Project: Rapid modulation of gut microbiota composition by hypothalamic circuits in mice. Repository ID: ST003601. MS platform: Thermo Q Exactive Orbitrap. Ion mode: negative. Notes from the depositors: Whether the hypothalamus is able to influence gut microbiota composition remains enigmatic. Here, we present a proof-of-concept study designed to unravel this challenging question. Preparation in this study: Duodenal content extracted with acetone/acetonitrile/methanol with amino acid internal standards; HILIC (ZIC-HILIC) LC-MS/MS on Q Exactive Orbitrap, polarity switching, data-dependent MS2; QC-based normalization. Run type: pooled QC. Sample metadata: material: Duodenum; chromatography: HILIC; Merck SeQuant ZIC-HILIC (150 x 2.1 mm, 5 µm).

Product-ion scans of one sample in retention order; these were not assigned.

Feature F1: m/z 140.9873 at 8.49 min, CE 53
57.4383:89 61.8599:76 73.8776:100 74.3174:91 79.3268:86 100.0646:94

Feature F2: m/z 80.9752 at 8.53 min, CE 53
65.0876:100

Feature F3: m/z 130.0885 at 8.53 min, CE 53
61.9885:6 80.9819:3 91.8686:2 91.9925:7 103.8695:3 130.0887:100

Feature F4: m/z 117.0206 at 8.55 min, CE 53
59.0138:100 73.5274:29 81.1901:29 95.4942:34

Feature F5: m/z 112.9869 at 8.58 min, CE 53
68.9958:100 112.9870:4

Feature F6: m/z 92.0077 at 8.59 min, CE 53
51.2436:80 60.3601:93 60.3635:91 61.9261:100 72.2675:85

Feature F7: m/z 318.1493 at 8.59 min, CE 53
51.3414:21 70.5903:24 72.1378:22 77.5723:27 89.5963:25 90.2406:27 90.7493:24 91.9935:41 95.2125:23 218.4810:31 241.7675:32 318.1489:100

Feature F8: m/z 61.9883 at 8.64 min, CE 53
61.9883:100

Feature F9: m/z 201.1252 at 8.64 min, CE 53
82.0026:6 87.0571:14 91.9927:10 130.0886:30 154.9501:8 157.1360:41 201.1256:100

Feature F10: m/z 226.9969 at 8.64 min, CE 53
59.0138:42 71.0140:67 80.9656:35 87.0093:44 99.0100:47 112.9896:100 190.8159:30 204.1431:43

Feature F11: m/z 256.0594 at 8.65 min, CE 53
61.9884:78 91.9896:100 91.9947:41 242.9715:44

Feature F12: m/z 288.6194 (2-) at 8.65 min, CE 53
72.5703:5 79.9577:73 80.9656:100 91.9910:15 106.9823:9 124.0091:7 186.8843:4 190.0799:4 191.5103:4 496.2749:58

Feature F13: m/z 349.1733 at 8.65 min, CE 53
60.3216:3 61.9883:100 69.5476:3 91.9901:12 107.5835:3 148.4976:3 162.3137:4 166.7068:3 218.3478:4

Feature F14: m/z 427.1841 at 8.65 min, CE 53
61.9884:100 91.9890:12 91.9949:7 266.2425:5 289.2364:5 313.0150:5 321.1970:5 364.1888:17

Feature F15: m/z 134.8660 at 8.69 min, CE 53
51.0557:4 52.0297:4 65.0145:19 89.0251:10 92.0263:36 111.0930:4 134.8669:100

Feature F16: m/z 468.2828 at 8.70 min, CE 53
82.0667:18 113.9869:14 114.0576:80 165.9410:12 225.1607:16 261.9471:13 299.9947:15 368.8557:15 433.6565:13 468.2848:100

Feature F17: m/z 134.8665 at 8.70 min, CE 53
61.0804:4 65.0145:15 66.0099:7 89.0250:13 91.9917:9 92.0261:34 134.8669:100

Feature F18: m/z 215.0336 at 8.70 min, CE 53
73.8943:38 74.9000:40 85.0136:38 91.9915:100 177.8918:42

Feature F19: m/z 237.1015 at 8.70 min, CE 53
88.0411:36 91.9897:22 157.1353:32 201.1261:100

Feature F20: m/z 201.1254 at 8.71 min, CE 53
55.0982:79 57.4528:81 85.2433:98 86.7875:97 94.3102:100 122.8222:93 125.8266:89

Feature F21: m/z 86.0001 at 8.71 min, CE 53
86.0002:100

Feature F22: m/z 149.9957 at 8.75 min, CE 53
63.5041:80 74.8858:86 86.5999:90 90.3523:85 148.4889:81 149.9956:100

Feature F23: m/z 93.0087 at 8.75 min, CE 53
63.6672:62 65.0148:100 70.3348:63 80.3202:65 83.3813:68 86.6941:69

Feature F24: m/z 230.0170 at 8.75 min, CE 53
61.9883:64 68.9958:61 69.0095:18 69.9993:25 91.9897:10 96.0213:16 110.0733:5 112.9871:14 113.9902:9 124.0165:29 129.8473:5 137.9479:5 167.0223:100

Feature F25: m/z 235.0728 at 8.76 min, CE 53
91.9878:56 91.9933:51 130.0683:98 144.0475:100 174.0581:83

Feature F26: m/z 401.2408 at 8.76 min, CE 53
73.0411:36 91.9916:45 105.8867:13 116.0729:56 130.0892:17 256.2032:50 312.0692:13 332.2947:12 357.2171:19 401.2415:100

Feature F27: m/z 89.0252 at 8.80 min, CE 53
53.9773:1 71.0142:3 79.9119:2 89.0252:100

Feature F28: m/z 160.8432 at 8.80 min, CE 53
76.1281:1 80.4684:2 83.3721:2 103.4873:2 151.2335:2 160.8435:100

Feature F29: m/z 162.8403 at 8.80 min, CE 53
70.1846:1 83.4842:1 91.9922:2 99.7168:2 109.5817:2 143.2098:1 162.8405:100

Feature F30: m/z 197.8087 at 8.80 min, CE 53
91.9916:4 160.8435:42 162.8405:100 197.8092:41

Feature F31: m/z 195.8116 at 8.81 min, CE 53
160.8434:100 195.8121:25

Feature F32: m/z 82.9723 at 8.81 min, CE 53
51.7720:76 78.7537:100

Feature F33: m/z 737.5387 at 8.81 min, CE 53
78.9595:100

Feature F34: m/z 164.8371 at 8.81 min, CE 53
51.0391:3 70.9806:3 91.9890:4 92.0384:4 134.1357:4 164.8376:100

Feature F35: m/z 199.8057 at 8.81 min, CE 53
91.9929:27 120.8819:9 162.8400:86 164.8376:100 199.8058:49

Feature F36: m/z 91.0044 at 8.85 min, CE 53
51.4282:83 62.5153:79 66.4149:97 73.5121:100 76.3992:81 82.5158:88 89.2638:88

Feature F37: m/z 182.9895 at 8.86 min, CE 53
68.9958:100 112.9871:27

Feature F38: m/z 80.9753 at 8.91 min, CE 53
57.0117:100 69.0344:91

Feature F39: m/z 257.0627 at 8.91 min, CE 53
60.9268:23 77.9960:25 91.9913:100 102.1120:27 110.9819:21 141.8230:23 185.8773:46 220.8468:26 257.0626:35

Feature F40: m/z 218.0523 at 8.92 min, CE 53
91.9890:100 91.9938:78 141.8206:71 211.7788:76
